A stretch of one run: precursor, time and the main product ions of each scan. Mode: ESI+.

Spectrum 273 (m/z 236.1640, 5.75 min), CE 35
166.002|100
151.026|9
221.115|3
180.109|2

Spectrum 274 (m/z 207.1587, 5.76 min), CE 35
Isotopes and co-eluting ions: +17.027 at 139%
151.038|100
132.944|63
145.097|32
189.110|24
88.916|21
160.923|4
165.886|4
123.001|3
179.027|3
107.072|2
100.861|2
62.912|2

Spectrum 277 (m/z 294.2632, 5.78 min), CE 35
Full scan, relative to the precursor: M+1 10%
248.984|100
252.932|4
276.088|3

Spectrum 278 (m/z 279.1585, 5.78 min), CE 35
204.949|100
148.868|32
261.128|21
235.011|9
167.011|8
232.854|7
243.126|6
237.097|5
223.067|5
237.975|4
236.143|4
203.142|3
137.000|3
118.949|2

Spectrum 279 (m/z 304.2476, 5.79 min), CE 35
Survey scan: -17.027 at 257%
262.782|100
286.859|88
285.905|33
263.839|31
258.947|13
241.158|12
276.281|11
218.898|7
246.100|5
245.018|4
258.232|4
198.798|4
112.995|3
232.200|3
243.900|2
162.928|2
183.028|2

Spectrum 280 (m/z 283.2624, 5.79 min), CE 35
265.265|100
133.029|49
177.094|41
95.006|19
89.022|18
135.126|16
241.123|12
96.937|11
213.115|11
242.076|10
120.993|9
109.007|9
267.136|9
236.966|9
239.104|8
137.085|8
149.148|8
163.069|6

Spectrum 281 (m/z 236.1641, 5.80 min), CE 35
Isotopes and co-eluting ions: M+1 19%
165.951|100
150.991|7
221.197|3

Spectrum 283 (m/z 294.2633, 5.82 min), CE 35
249.121|100
276.189|4
252.931|3

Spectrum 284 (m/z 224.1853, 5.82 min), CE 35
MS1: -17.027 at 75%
182.795|100
207.098|90
177.945|8
207.914|7
200.829|4

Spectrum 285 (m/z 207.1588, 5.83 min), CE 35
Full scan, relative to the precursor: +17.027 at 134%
151.023|100
132.963|43
145.030|30
88.954|19
189.123|13
161.030|4
123.075|3
100.884|2
178.997|2
191.895|2

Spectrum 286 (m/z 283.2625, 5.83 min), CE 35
265.231|100
177.064|53
247.265|51
133.024|46
89.020|36
94.964|20
135.068|17
241.972|15
121.040|14
149.086|13
195.251|11
109.027|11
163.165|10
267.091|10
123.098|10
241.147|9
237.108|8
267.968|8

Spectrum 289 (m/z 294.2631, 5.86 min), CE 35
248.988|100
275.995|4
252.751|3

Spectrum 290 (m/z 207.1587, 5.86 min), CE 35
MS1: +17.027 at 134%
151.067|100
133.073|46
145.035|27
88.962|18
189.138|15
148.998|3
160.954|2
165.974|2

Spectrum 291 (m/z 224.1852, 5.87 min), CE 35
182.900|100
207.087|89
208.044|11
178.129|6
200.869|6
205.944|6
164.948|2

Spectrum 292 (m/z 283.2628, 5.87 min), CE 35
265.222|100
133.098|63
177.116|57
247.252|53
89.003|27
109.067|22
149.116|20
94.957|19
123.106|16
134.983|14
241.999|12
195.143|10
236.936|8
163.151|8
151.063|7
255.214|7
97.091|6
199.191|6

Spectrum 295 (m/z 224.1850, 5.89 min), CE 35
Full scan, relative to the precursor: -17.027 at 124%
182.901|100
207.025|83
208.029|9
177.860|4
200.832|4
196.157|2

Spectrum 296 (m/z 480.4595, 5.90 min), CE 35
462.462|100
438.532|42
376.333|40
421.255|35
433.693|35
175.152|32
254.967|23
406.955|20
371.112|19
431.912|16
426.199|16
374.319|14
422.933|13
230.143|11
259.758|9
318.794|9
305.846|8
377.092|8

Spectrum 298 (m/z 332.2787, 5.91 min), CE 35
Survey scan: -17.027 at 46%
313.773|100
314.938|30
286.319|25
287.154|20
289.146|17
256.018|16
269.140|16
254.974|14
323.265|13
234.133|9
291.909|8
130.140|6
191.180|6
141.079|5
288.169|5
97.066|5
144.933|5
244.899|5

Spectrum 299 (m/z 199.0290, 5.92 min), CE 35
157.835|100
83.022|96
97.023|89
111.040|75
106.932|58
120.985|57
68.892|55
94.991|53
113.934|43
80.943|42
99.926|42
92.990|37
79.010|31
127.993|30
181.103|27
71.919|22
125.070|22
86.110|21

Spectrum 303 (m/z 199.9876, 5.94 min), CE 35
158.870|100

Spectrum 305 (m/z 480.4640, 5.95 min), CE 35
462.872|100
271.088|53
284.239|46
457.483|45
376.393|38
256.088|32
227.138|30
407.929|28
439.875|24
382.013|22
438.908|17
434.233|17
238.891|15
421.136|12
368.318|11
418.762|11

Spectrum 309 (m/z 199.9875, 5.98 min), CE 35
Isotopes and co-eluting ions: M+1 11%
158.832|100

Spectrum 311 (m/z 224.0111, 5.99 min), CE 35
182.869|100
207.157|39
208.152|10
177.907|8
153.019|7
206.083|7
200.926|5
152.113|3

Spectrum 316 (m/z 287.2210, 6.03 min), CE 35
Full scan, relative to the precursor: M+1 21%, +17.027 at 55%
269.167|100
268.319|97
203.012|86
174.913|56
224.973|53
212.976|35
226.914|35
241.166|30
163.171|28
186.952|26
198.979|25
259.158|24
242.185|23
245.241|22
229.163|22
272.139|21
201.140|20
246.024|19

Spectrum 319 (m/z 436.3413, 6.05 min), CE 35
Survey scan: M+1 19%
390.944|100
148.907|4

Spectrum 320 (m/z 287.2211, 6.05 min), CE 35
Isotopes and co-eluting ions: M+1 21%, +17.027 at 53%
224.930|100
174.848|93
203.044|60
222.970|52
245.296|51
199.057|48
149.059|43
163.074|42
270.082|39
124.916|32
113.021|26
177.107|23
277.908|23
272.109|23
110.969|21
206.991|19
259.087|19
189.103|18

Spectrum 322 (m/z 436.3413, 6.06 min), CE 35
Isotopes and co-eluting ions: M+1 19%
392.158|100
391.472|39
283.233|6
395.183|6
419.707|5
177.122|3
395.961|3

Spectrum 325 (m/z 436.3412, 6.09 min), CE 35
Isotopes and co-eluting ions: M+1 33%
391.150|100
390.414|10
149.021|4
260.107|3
419.142|2
279.021|2

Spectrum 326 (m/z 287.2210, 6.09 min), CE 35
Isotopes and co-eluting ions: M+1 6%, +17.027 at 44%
269.255|100
175.030|85
203.142|62
224.970|62
241.167|46
245.884|45
268.235|33
187.022|32
270.189|23
110.905|21
199.087|18
162.836|18
229.137|17
259.028|16
242.152|16
250.920|14
204.885|13
161.054|13

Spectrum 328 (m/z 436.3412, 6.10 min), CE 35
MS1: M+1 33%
392.034|100
391.008|24
419.184|9
401.694|4
396.075|3
373.705|3
409.220|3
285.023|3
279.825|3
278.811|2

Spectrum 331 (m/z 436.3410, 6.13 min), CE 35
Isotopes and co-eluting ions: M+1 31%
390.942|100
148.950|4

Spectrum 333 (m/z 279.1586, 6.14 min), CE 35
204.851|100
148.923|32
261.046|15
167.021|8
238.079|5
237.196|4
251.168|4
221.152|3
235.233|3
200.984|2
146.976|2
270.783|2
243.280|2
223.114|2

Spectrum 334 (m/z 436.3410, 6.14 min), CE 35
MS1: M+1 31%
392.131|100
391.404|42
420.157|8
395.667|8
419.362|8
148.920|7
421.293|5
279.143|4
332.349|4
283.177|4
271.214|4
267.009|4
329.137|4
348.955|4
236.809|3
409.443|2
351.025|2

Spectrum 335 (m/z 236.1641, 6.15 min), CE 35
165.992|100
151.045|9
221.223|3

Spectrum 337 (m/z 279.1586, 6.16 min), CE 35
204.849|100
149.049|25
261.147|15
167.003|6
200.985|5
243.233|3
123.039|3
233.145|3
223.088|3
220.031|3
235.010|3
251.116|2
237.986|2

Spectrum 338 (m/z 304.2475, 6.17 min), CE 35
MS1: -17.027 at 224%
262.837|100
287.207|23
263.937|15
280.878|12
258.902|10
219.060|9
241.044|9
199.116|8
292.221|7
245.047|6
265.991|6
156.085|6
183.004|5
258.009|4
244.016|3
166.082|3
276.068|3
261.180|3

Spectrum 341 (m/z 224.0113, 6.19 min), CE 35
182.832|100
207.151|53
208.034|12
152.990|7
178.053|6
205.062|5
206.049|4
179.979|4
152.065|3
177.089|2
187.068|2

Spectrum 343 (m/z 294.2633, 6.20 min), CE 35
249.071|100
252.965|4
276.109|3
172.927|2

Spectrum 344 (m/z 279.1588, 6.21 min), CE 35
204.944|100
149.033|26
261.144|22
166.889|15
201.110|6
238.052|3
232.891|3
219.960|3
262.876|3
243.170|2
237.267|2
94.958|2
163.081|2
120.881|2

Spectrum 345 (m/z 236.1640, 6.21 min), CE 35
166.144|100
151.015|8
221.110|4

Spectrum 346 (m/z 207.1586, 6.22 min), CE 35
150.966|100
133.073|52
145.073|33
89.015|25
189.094|18
161.023|5
178.963|5
165.909|4
118.945|3
163.095|3
164.924|3

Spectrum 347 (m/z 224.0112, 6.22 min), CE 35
182.926|100
207.042|39
208.181|12
206.158|11
152.003|8
200.805|6
152.935|6
177.850|6
148.961|2
176.969|2

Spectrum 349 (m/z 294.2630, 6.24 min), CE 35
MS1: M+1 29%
249.134|100
276.096|3
252.956|3

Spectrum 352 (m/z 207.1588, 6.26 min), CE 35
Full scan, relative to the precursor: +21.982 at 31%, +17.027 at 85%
151.071|100
133.039|54
145.077|33
189.108|20
88.983|19
179.043|5
107.039|3
122.966|2
100.853|2

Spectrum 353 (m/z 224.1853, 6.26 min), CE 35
207.095|100
182.935|96
208.155|10
200.784|9
178.087|5
196.064|3
179.970|2

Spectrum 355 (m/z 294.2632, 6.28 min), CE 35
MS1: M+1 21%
249.147|100
276.110|6
252.908|4

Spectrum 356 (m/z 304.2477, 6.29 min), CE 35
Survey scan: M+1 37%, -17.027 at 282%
262.919|100
286.927|83
286.289|63
263.960|17
280.741|16
258.861|12
240.876|10
199.127|7
258.021|7
220.072|5
291.857|4
201.003|4
276.755|4
268.262|4
273.837|3
182.834|2

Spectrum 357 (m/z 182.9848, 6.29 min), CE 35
141.838|100
165.049|6
123.053|5
104.991|2

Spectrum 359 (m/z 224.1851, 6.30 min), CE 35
206.991|100
182.919|91
207.929|10
200.847|6

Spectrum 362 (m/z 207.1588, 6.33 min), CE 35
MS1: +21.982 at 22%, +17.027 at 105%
151.075|100
133.083|61
144.970|35
88.978|23
189.037|21
123.052|4
178.995|3
119.143|3
160.817|3
165.856|2
165.044|2
163.061|2
148.988|2

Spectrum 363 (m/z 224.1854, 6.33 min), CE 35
182.956|100
207.039|87
208.067|10
206.136|8
177.854|6
200.983|4

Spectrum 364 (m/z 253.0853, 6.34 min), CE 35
211.771|100
235.039|92
150.989|44
197.125|23
195.104|20
225.174|16
207.203|15
217.139|12
190.978|10
208.060|10
176.959|8
209.195|7
238.054|5
235.875|5
192.963|5
121.125|5
239.157|4
147.150|4

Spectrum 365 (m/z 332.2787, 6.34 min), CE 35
314.342|100
290.868|83
286.231|81
256.092|42
268.917|42
315.143|39
287.056|35
322.733|31
254.156|29
304.092|17
276.145|15
302.042|14
200.973|13
252.868|13
107.025|13
138.978|11
219.878|11
272.730|10

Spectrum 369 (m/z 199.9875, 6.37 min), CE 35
158.883|100
183.035|3

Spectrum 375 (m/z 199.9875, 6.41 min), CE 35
158.882|100
182.054|3

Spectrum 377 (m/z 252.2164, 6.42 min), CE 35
206.993|100
210.893|21
234.063|16
151.048|7
234.992|7
192.192|5
196.057|4
128.957|4
228.923|3
224.994|2
171.916|2

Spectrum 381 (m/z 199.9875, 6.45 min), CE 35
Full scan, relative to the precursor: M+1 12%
158.855|100
182.957|3
182.062|3
111.132|2

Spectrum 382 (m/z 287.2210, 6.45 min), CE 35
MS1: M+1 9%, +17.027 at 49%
269.295|100
225.009|45
203.038|30
245.787|26
175.000|24
240.998|18
124.936|16
270.149|14
243.094|14
163.080|12
122.975|11
199.194|11
149.004|10
207.066|10
227.008|9
242.037|7
124.026|7
172.010|7

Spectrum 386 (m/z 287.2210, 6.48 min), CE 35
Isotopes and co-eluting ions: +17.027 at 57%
203.087|100
245.723|70
224.951|56
174.997|42
189.034|41
223.072|38
170.969|26
213.253|24
230.875|23
242.991|22
162.947|22
202.205|16
229.254|14
201.046|14
199.052|13
151.052|13
211.263|12
133.174|12

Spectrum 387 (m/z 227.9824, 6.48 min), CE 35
186.871|100
210.054|6
209.137|3
211.157|3

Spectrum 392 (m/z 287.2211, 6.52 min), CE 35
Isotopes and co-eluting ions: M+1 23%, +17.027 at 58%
269.182|100
268.316|54
203.115|46
174.829|37
259.102|28
270.129|21
225.027|19
163.026|15
223.204|15
245.145|14
125.003|14
122.931|13
160.871|11
231.283|11
199.173|11
189.052|11
224.054|9
227.143|8

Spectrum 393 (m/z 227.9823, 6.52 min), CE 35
186.876|100
209.140|5
210.063|5

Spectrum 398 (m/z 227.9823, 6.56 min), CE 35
186.875|100
210.047|6
193.169|3
211.242|3
209.093|3
191.185|2

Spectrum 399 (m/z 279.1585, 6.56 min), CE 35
204.847|100
149.010|24
261.148|14
167.049|7
232.860|6
237.959|5
251.159|4
243.298|4
235.074|3
220.984|2
237.167|2

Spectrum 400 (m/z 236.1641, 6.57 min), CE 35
165.989|100
151.062|8
221.173|3

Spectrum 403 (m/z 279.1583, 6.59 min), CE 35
204.810|100
148.965|38
261.167|10
166.944|8
133.135|4
233.142|4
201.024|3
251.061|3
220.955|3
223.078|3
243.268|2
209.042|2
94.968|2

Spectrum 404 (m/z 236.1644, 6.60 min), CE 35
166.016|100
151.035|10
221.116|2

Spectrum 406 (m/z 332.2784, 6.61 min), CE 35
314.323|100
290.346|72
285.886|66
291.012|64
288.043|35
315.078|33
287.107|32
232.216|29
241.213|24
255.988|23
196.982|20
141.168|19
312.237|18
274.092|15
173.188|15
269.103|15
223.950|14
208.061|12

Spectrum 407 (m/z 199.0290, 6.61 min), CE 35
82.874|100
96.912|80
157.932|52
107.004|49
121.025|49
68.950|46
110.975|43
81.015|42
95.104|41
92.979|38
99.956|37
181.183|36
114.039|26
78.957|25
163.191|25
127.968|24
86.011|23
125.094|20

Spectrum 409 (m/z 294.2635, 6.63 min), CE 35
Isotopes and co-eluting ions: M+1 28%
249.046|100
252.951|4
276.071|3

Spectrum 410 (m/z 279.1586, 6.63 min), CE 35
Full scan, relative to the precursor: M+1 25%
204.892|100
148.954|30
261.132|20
237.861|10
233.011|7
221.172|6
223.022|5
203.076|4
251.184|4
95.073|3
146.956|3
166.974|3
206.872|3
234.976|3
133.118|2
193.057|2

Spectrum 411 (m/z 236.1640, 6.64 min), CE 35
166.020|100
151.019|8
221.149|4
180.101|2

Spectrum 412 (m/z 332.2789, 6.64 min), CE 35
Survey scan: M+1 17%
313.383|100
314.103|86
290.940|37
287.115|28
254.167|27
268.953|22
288.287|15
289.781|15
291.964|14
253.218|13
303.914|12
272.941|10
315.138|8
255.987|8
241.101|8
126.093|6
141.989|6
286.170|5

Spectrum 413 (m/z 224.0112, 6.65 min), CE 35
182.924|100
207.032|60
208.019|15
178.024|9
153.017|9
151.916|8
206.126|7
205.258|3
196.025|3
195.083|3

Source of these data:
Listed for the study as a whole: Petroselinum crispum, blank sample
Mass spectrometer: LTQ-FT (Thermo Fisher Scientific)
This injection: tissue: shoot; treatment: greenhouse grown; cultivar: Paramount
Title: LC-MS analysis of parsley
